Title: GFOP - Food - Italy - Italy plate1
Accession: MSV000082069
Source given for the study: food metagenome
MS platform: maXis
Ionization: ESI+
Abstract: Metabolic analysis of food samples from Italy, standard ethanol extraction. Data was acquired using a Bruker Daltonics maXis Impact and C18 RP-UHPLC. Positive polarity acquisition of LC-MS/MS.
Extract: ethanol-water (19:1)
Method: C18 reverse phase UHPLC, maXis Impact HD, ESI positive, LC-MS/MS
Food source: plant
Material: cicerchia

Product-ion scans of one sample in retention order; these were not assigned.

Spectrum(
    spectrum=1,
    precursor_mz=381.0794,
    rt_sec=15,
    data=[(156.0780, 5), (203.0521, 24), (217.0688, 23), (227.1124, 5), (379.1219, 100), (381.0774, 16)]
)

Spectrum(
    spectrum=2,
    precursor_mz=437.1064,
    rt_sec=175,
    data=[(108.0441, 13), (124.0872, 34), (156.0108, 34), (180.0443, 7), (186.0329, 20), (198.0556, 6), (204.0427, 36), (213.1135, 11), (213.9832, 3), (214.1228, 3), (279.0912, 100), (280.0944, 20), (281.0826, 5), (298.0647, 17), (300.0595, 4), (307.0673, 4), (317.0361, 34), (318.0413, 6), (335.0486, 74), (336.0537, 11), (337.0430, 5), (353.0580, 52), (354.0617, 6), (371.0698, 79), (372.0716, 15), (373.0701, 8), (374.1439, 4)]
)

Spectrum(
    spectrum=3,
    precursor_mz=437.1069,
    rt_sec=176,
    data=[(108.0450, 14), (109.0473, 3), (124.0870, 28), (156.0116, 43), (162.0307, 3), (180.0440, 11), (186.0324, 19), (198.0546, 4), (204.0441, 41), (213.1109, 11), (213.9815, 5), (279.0896, 100), (280.0915, 14), (281.0872, 8), (289.1007, 4), (298.0652, 16), (307.0681, 7), (317.0396, 34), (318.0392, 4), (319.0665, 3), (335.0479, 77), (336.0518, 10), (337.0438, 7), (353.0607, 64), (354.0616, 5), (371.0702, 94), (372.0711, 14), (373.0695, 7), (374.1384, 4), (392.1527, 9)]
)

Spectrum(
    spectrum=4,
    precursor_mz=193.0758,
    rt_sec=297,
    data=[(95.0608, 94), (96.0676, 100), (123.0793, 92), (135.0449, 42), (172.0926, 19), (183.0815, 35)]
)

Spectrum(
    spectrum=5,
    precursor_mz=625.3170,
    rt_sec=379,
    data=[(393.9719, 3), (475.9945, 3), (477.9885, 5), (540.0060, 13), (558.0181, 4), (622.0295, 100), (623.0326, 26)]
)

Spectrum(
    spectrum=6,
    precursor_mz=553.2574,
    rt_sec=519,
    data=[(419.1851, 6), (550.6293, 20), (551.6365, 11), (553.2573, 100)]
)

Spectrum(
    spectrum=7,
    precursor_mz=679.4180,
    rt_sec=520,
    data=[(184.0726, 100), (185.0766, 6), (679.4212, 17)]
)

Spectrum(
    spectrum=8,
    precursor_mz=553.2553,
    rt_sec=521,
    data=[(419.1793, 8), (550.6313, 29), (551.6306, 12), (553.2571, 100)]
)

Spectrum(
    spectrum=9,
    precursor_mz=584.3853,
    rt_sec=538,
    data=[(558.0146, 51), (584.3823, 100)]
)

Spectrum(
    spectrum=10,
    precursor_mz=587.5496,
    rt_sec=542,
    data=[(558.0146, 5), (587.5491, 100)]
)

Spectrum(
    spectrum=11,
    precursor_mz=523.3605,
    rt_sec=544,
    data=[(211.0935, 16), (313.2710, 13), (523.3605, 100)]
)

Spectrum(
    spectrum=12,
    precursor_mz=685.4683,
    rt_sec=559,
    data=[(184.0737, 5), (333.2059, 7), (683.4494, 6), (685.4631, 100)]
)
